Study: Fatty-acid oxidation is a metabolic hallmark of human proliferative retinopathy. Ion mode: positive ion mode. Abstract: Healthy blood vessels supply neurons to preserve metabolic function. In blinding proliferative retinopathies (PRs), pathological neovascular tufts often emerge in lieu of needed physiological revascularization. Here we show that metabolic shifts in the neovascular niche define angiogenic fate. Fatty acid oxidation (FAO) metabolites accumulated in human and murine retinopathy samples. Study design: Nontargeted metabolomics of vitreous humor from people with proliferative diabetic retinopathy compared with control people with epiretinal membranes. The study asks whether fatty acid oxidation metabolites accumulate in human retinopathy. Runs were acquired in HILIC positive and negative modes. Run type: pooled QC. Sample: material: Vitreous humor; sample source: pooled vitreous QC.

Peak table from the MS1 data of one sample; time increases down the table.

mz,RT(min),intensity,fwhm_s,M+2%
330.191,1.90,2.1e5,6,-
418.279,1.90,1.7e5,6,-
429.227,1.90,1.4e5,2,-
329.159,1.90,1.3e5,4,-
112.084,1.90,1.2e5,5,-
120.089,1.91,1.6e6,2,-
133.064,1.91,5.1e5,2,-
272.149,1.91,4.5e5,4,-
355.224,1.91,4.5e5,3,-
201.112,1.91,4.1e5,6,-
289.274,1.91,3.3e5,5,-
274.128,1.91,2.7e5,3,-
148.025,1.91,2.7e5,3,-
355.284,1.91,2.1e5,3,-
359.206,1.91,1.8e5,7,-
218.138,1.91,1.8e5,2,-
379.224,1.91,1.4e5,3,-
352.196,1.91,1.3e5,3,-
214.084,1.91,1.2e5,8,-
353.195,1.91,1.0e5,5,-
91.054,1.92,1.1e6,4,-
239.128,1.92,8.2e5,8,-
354.285,1.92,4.2e5,3,-
246.170,1.92,2.3e5,4,-
303.289,1.92,1.8e5,2,-
349.237,1.92,1.7e5,6,-
464.249,1.92,1.5e5,8,-
160.023,1.92,1.3e5,8,-
355.175,1.92,1.2e5,5,-
314.232,1.92,1.2e5,3,-
170.027,1.92,1.1e5,4,-
215.089,1.92,1.1e5,4,-
217.122,1.92,9.6e4,6,-
299.162,1.92,8.7e5,3,-
129.055,1.92,6.1e5,4,-
117.070,1.92,3.7e5,4,-
366.373,1.92,2.1e5,4,-
385.258,1.92,1.9e5,2,-
414.256,1.92,1.8e5,3,-
446.253,1.92,1.7e5,4,-
364.233,1.92,1.7e5,4,-
203.106,1.92,1.6e5,5,-
259.118,1.92,1.5e5,8,-
145.049,1.92,1.3e5,2,-
147.065,1.93,8.1e5,4,-
402.285,1.93,7.5e5,3,-
103.801,1.93,7.1e5,4,-
416.200,1.93,4.3e5,3,-
279.123,1.93,3.7e5,4,-
564.498,1.93,3.6e5,3,-
416.174,1.93,3.3e5,3,-
127.039,1.93,3.3e5,4,-
263.128,1.93,2.9e5,5,-
104.052,1.93,1.9e5,4,-
488.300,1.93,1.7e5,4,-
173.096,1.93,1.5e5,5,-
414.985,1.93,1.5e5,3,-
176.107,1.93,1.4e5,3,-
99.811,1.93,1.4e5,2,-
81.033,1.93,1.3e5,3,-
256.227,1.94,6.3e5,5,-
340.357,1.94,6.2e5,4,-
260.149,1.94,5.0e5,7,-
421.232,1.94,4.6e5,4,-
277.107,1.94,3.8e5,4,-
343.248,1.94,3.7e5,5,-
376.233,1.94,3.5e5,12,-
360.274,1.94,3.4e5,5,-
307.227,1.94,3.2e5,15,-
275.258,1.94,3.1e5,5,-
444.307,1.94,2.5e5,4,-
226.216,1.94,2.0e5,6,-
186.185,1.94,1.8e5,6,-
367.201,1.94,1.7e5,3,-
415.441,1.94,1.6e5,3,-
514.316,1.94,1.5e5,3,-
278.160,1.95,3.6e5,6,-
213.102,1.95,3.0e5,3,-
320.206,1.95,3.0e5,4,-
342.227,1.95,2.8e5,5,-
240.196,1.95,1.7e5,4,-
200.201,1.95,1.6e5,4,-
375.201,1.95,1.5e5,4,-
175.148,1.96,1.3e6,4,-
254.211,1.96,9.7e5,5,-
450.233,1.96,5.9e5,4,-
272.222,1.96,3.7e5,5,-
131.085,1.96,2.8e5,4,-
192.151,1.96,2.0e5,3,-
441.217,1.96,1.9e5,3,-
321.315,1.96,1.7e5,3,-
163.148,1.97,1.3e6,4,-
227.164,1.97,1.1e6,4,-
181.159,1.97,8.3e5,4,-
237.185,1.97,7.7e5,5,-
149.132,1.97,6.0e5,4,-
408.308,1.97,5.3e5,4,-
224.164,1.97,4.8e5,4,-
431.384,1.97,4.6e5,4,-
245.175,1.97,4.3e5,4,-
128.107,1.97,4.2e5,4,-
242.175,1.97,4.0e5,3,-
450.269,1.97,3.9e5,5,-
190.122,1.97,2.9e5,6,-
273.133,1.97,2.9e5,5,-
459.248,1.97,2.7e5,8,-
94.065,1.97,2.1e5,4,-
236.201,1.97,2.1e5,3,-
252.144,1.97,1.8e5,2,-
405.306,1.97,1.6e5,4,-
86.060,1.97,1.5e5,6,-
247.227,1.98,6.3e5,4,-
218.117,1.98,6.1e5,6,-
170.154,1.98,5.7e5,4,-
325.237,1.98,4.8e5,7,-
312.326,1.98,4.0e5,4,-
234.133,1.98,3.8e5,4,-
310.310,1.98,3.6e5,3,-
381.217,1.98,2.9e5,5,-
229.180,1.98,2.4e5,3,-
266.211,1.98,2.3e5,3,-
250.178,1.98,2.2e5,6,-
313.237,1.98,2.2e5,3,-
508.311,1.98,1.5e5,4,-
267.207,1.98,1.5e5,3,-
201.164,1.98,1.4e5,3,-
355.295,1.99,4.2e5,3,-
437.266,1.99,3.4e5,5,-
332.207,1.99,3.0e5,6,-
315.180,1.99,3.0e5,6,-
382.368,1.99,2.9e5,3,-
478.197,1.99,2.4e5,3,-
289.164,1.99,2.3e5,2,-
130.086,1.99,1.6e5,8,-
422.237,1.99,1.0e5,6,-
408.223,1.99,9.7e4,4,-
401.337,1.99,1.4e6,3,-
431.316,1.99,7.4e5,3,-
279.019,1.99,6.3e5,4,-
329.157,1.99,4.9e5,4,-
233.211,1.99,2.4e5,2,-
361.331,1.99,2.3e5,2,-
352.233,1.99,2.3e5,4,-
329.196,1.99,2.0e5,5,-
346.222,1.99,1.8e5,3,-
378.358,1.99,1.6e5,2,-
407.237,1.99,1.5e5,2,-
192.138,2.00,1.6e6,3,-
327.264,2.00,7.7e5,4,-
404.300,2.00,6.1e5,4,-
405.240,2.00,4.3e5,4,-
390.313,2.00,2.9e5,3,-
292.175,2.00,2.8e5,7,-
421.303,2.00,1.8e5,3,-
262.180,2.00,1.6e5,2,-
445.232,2.00,1.4e5,3,-
336.201,2.01,9.9e5,6,-
347.315,2.01,3.8e5,3,-
409.256,2.01,3.6e5,3,-
341.157,2.01,3.0e5,4,-
333.300,2.01,2.6e5,3,-
364.233,2.01,2.1e5,3,-
273.088,2.01,1.9e5,5,-
295.014,2.01,1.6e5,2,-
350.326,2.01,1.3e5,2,-
212.201,2.02,1.3e6,3,-
97.101,2.02,8.1e5,5,-
395.363,2.02,8.0e5,3,-
491.173,2.02,7.3e5,4,-
493.170,2.02,7.3e5,4,25
376.318,2.02,6.9e5,3,-
80.049,2.02,6.7e5,3,-
381.225,2.02,5.2e5,3,-
423.271,2.02,4.9e5,3,-
101.096,2.02,4.0e5,4,-
511.180,2.02,3.7e5,3,-
509.183,2.02,3.2e5,3,-
208.191,2.02,2.7e5,2,-
355.321,2.02,1.5e5,2,-
337.310,2.02,1.4e5,3,-
373.201,2.03,1.2e6,3,-
149.060,2.03,1.0e6,3,-
228.232,2.03,8.5e5,5,-
348.201,2.03,7.0e5,4,-
118.086,2.03,6.4e5,4,-
393.207,2.03,5.7e5,3,-
319.284,2.03,5.1e5,2,-
286.144,2.03,4.7e5,3,-
417.201,2.03,2.9e5,4,-
82.065,2.03,2.7e5,3,-
531.165,2.03,2.4e5,2,-
533.162,2.03,2.1e5,2,-
297.206,2.03,2.0e5,3,-
355.175,2.03,1.2e5,3,-
188.128,2.04,7.8e5,3,-
142.123,2.04,7.7e5,4,-
255.123,2.04,7.5e5,3,-
448.233,2.04,5.5e5,3,-
152.107,2.04,3.9e5,3,-
211.096,2.04,3.8e5,9,-
331.175,2.04,3.4e5,4,-
237.112,2.04,2.6e5,4,-
417.332,2.04,2.4e5,2,-
197.081,2.04,1.9e5,7,-
125.096,2.05,1.5e6,4,-
395.219,2.05,1.4e6,3,28
326.305,2.05,1.2e6,2,-
304.175,2.05,1.2e6,3,-
125.060,2.05,1.1e6,4,-
267.159,2.05,9.7e5,4,-
369.263,2.05,9.4e5,6,-
287.149,2.05,7.3e5,3,-
223.133,2.05,7.1e5,4,-
151.075,2.05,6.7e5,4,-
269.138,2.05,6.2e5,4,-
308.295,2.05,6.0e5,3,-
413.300,2.05,5.4e5,2,-
419.184,2.05,5.1e5,2,-
271.154,2.05,5.1e5,6,-
306.154,2.05,4.6e5,3,-
187.096,2.05,4.6e5,4,-
345.274,2.05,4.4e5,3,-
299.149,2.05,4.2e5,15,-
366.300,2.05,4.2e5,3,-
319.299,2.05,4.2e5,5,-
243.123,2.05,4.1e5,15,-
377.209,2.05,4.1e5,3,-
368.316,2.05,4.1e5,8,-
295.154,2.05,3.9e5,2,-
161.096,2.05,3.7e5,3,-
367.248,2.05,3.7e5,3,-
137.060,2.05,3.6e5,4,-
191.107,2.05,3.6e5,4,-
267.195,2.05,3.6e5,6,-
371.279,2.05,3.4e5,3,-
159.117,2.05,3.3e5,3,-
297.133,2.05,3.2e5,7,-
420.192,2.05,3.1e5,3,-
397.306,2.05,3.1e5,3,-
406.243,2.05,3.0e5,4,-
357.191,2.05,2.9e5,2,-
143.070,2.05,2.9e5,15,-
364.196,2.05,2.7e5,5,-
213.148,2.05,2.7e5,6,-
327.180,2.05,2.7e5,2,-
353.196,2.05,2.4e5,4,-
217.159,2.05,2.3e5,5,-
599.249,2.05,1.9e5,4,-
312.253,2.05,1.9e5,3,-
372.347,2.06,1.7e6,3,-
208.169,2.06,1.6e6,3,-
183.078,2.06,1.5e6,2,-
167.107,2.06,1.4e6,5,-
139.112,2.06,1.3e6,4,-
179.107,2.06,1.3e6,4,-
165.091,2.06,1.3e6,4,-
101.060,2.06,1.1e6,4,-
133.101,2.06,1.1e6,3,-
127.075,2.06,1.1e6,4,-
123.117,2.06,1.1e6,3,-
283.154,2.06,1.1e6,3,-
309.206,2.06,9.8e5,3,-
327.216,2.06,9.7e5,3,-
415.316,2.06,9.3e5,3,-
241.143,2.06,9.3e5,3,-
81.070,2.06,9.2e5,3,-
172.169,2.06,9.1e5,3,-
347.258,2.06,9.0e5,3,-
232.190,2.06,8.9e5,3,-
151.112,2.06,8.8e5,3,-
426.357,2.06,8.8e5,3,-
473.207,2.06,8.8e5,3,-
418.280,2.06,8.1e5,3,-
255.159,2.06,7.9e5,3,-
209.117,2.06,7.8e5,5,-
365.232,2.06,7.7e5,3,-
347.243,2.06,7.7e5,3,-
315.134,2.06,7.4e5,3,-
185.117,2.06,7.3e5,3,-
259.202,2.06,7.2e5,3,-
197.117,2.06,7.1e5,4,-
213.112,2.06,7.0e5,4,-
376.269,2.06,6.9e5,3,-
301.164,2.06,6.9e5,3,-
272.222,2.06,6.9e5,3,-
268.227,2.06,6.8e5,2,-
253.143,2.06,6.8e5,4,-
195.101,2.06,6.8e5,4,-
350.305,2.06,6.5e5,4,-
149.096,2.06,6.5e5,4,-
343.259,2.06,6.4e5,2,-
296.258,2.06,6.4e5,3,-
239.200,2.06,6.4e5,3,-
437.374,2.06,6.4e5,2,-
210.185,2.06,6.3e5,3,-
233.190,2.06,6.3e5,2,-
163.112,2.06,6.2e5,7,-
363.216,2.06,6.0e5,2,-
240.196,2.06,6.0e5,2,-
381.263,2.06,6.0e5,3,-
496.421,2.06,6.0e5,2,-
438.378,2.06,5.8e5,3,-
131.070,2.06,5.8e5,4,-
355.284,2.06,5.8e5,2,-
293.211,2.06,5.8e5,3,-
251.128,2.06,5.8e5,6,-
207.138,2.06,5.7e5,4,-
129.091,2.06,5.7e5,3,-
179.143,2.06,5.6e5,3,-
418.316,2.06,5.5e5,3,-
235.190,2.06,5.5e5,2,-
320.170,2.06,5.4e5,5,-
285.169,2.06,5.3e5,3,-
249.148,2.06,5.3e5,3,-
155.070,2.06,5.2e5,16,-
111.044,2.06,5.2e5,5,-
257.138,2.06,5.1e5,4,-
177.127,2.06,5.1e5,4,-
399.274,2.06,5.1e5,3,-
185.081,2.06,5.0e5,4,-
242.175,2.06,5.0e5,2,-
167.070,2.06,5.0e5,4,-
197.153,2.06,5.0e5,3,-
475.204,2.06,4.9e5,3,-
340.132,2.06,4.9e5,3,-
383.243,2.06,4.8e5,3,-
265.143,2.06,4.7e5,3,-
299.139,2.06,4.7e5,3,-
325.201,2.06,4.7e5,3,-
373.294,2.06,4.5e5,2,-
269.175,2.06,4.4e5,4,-
321.206,2.06,4.3e5,3,-
475.171,2.06,4.3e5,3,-
93.070,2.06,4.2e5,4,-
297.170,2.06,4.2e5,4,-
235.133,2.06,4.2e5,3,-
205.122,2.06,4.1e5,4,-
294.243,2.06,4.1e5,3,-
301.089,2.06,4.1e5,2,-
266.211,2.06,4.1e5,3,-
363.253,2.06,4.1e5,4,-
281.175,2.06,3.9e5,3,-
161.132,2.06,3.9e5,3,-
137.132,2.06,3.9e5,3,-
353.268,2.06,3.8e5,3,-
385.258,2.06,3.8e5,3,-
370.331,2.06,3.7e5,2,-
381.204,2.06,3.7e5,3,-
83.085,2.06,3.7e5,4,-
307.190,2.06,3.6e5,3,-
105.070,2.06,3.6e5,3,-
95.049,2.06,3.4e5,4,-
357.227,2.06,3.4e5,3,-
253.162,2.06,3.3e5,2,-
339.180,2.06,3.3e5,3,-
219.138,2.06,3.3e5,3,-
309.169,2.06,3.2e5,5,-
177.091,2.06,3.1e5,4,-
329.232,2.06,3.1e5,3,-
289.180,2.06,3.1e5,3,-
83.049,2.06,3.0e5,5,-
408.368,2.06,3.0e5,2,-
196.170,2.06,3.0e5,4,-
273.185,2.06,3.0e5,3,-
381.311,2.06,2.9e5,4,-
203.179,2.06,2.9e5,2,-
293.175,2.06,2.9e5,3,-
405.284,2.06,2.8e5,2,-
233.153,2.06,2.8e5,4,-
431.206,2.06,2.6e5,3,-
207.101,2.06,2.6e5,4,-
173.117,2.06,2.6e5,5,-
243.159,2.06,2.5e5,4,-
157.122,2.06,2.5e5,3,-
351.253,2.06,2.4e5,6,-
167.143,2.06,2.4e5,3,-
334.310,2.06,2.4e5,3,-
263.164,2.06,2.3e5,4,-
453.368,2.06,2.2e5,2,-
443.359,2.06,2.2e5,2,-
222.053,2.06,2.1e5,4,-
285.133,2.06,2.1e5,5,-
203.091,2.06,1.7e5,6,-
198.052,2.06,1.7e6,2,-
212.164,2.06,1.7e6,3,-
300.290,2.06,1.5e6,3,-
198.149,2.06,1.5e6,3,-
526.431,2.06,1.4e6,2,-
419.219,2.06,1.3e6,3,25
482.405,2.06,1.0e6,3,-
135.117,2.06,1.0e6,3,-
570.457,2.06,1.0e6,3,-
251.164,2.06,1.0e6,3,-
398.093,2.06,1.0e6,3,-
229.180,2.06,9.7e5,3,-
419.300,2.06,8.7e5,3,-
147.117,2.06,8.6e5,3,-
387.274,2.06,8.4e5,4,-
183.138,2.06,8.2e5,3,-
229.143,2.06,8.1e5,3,-
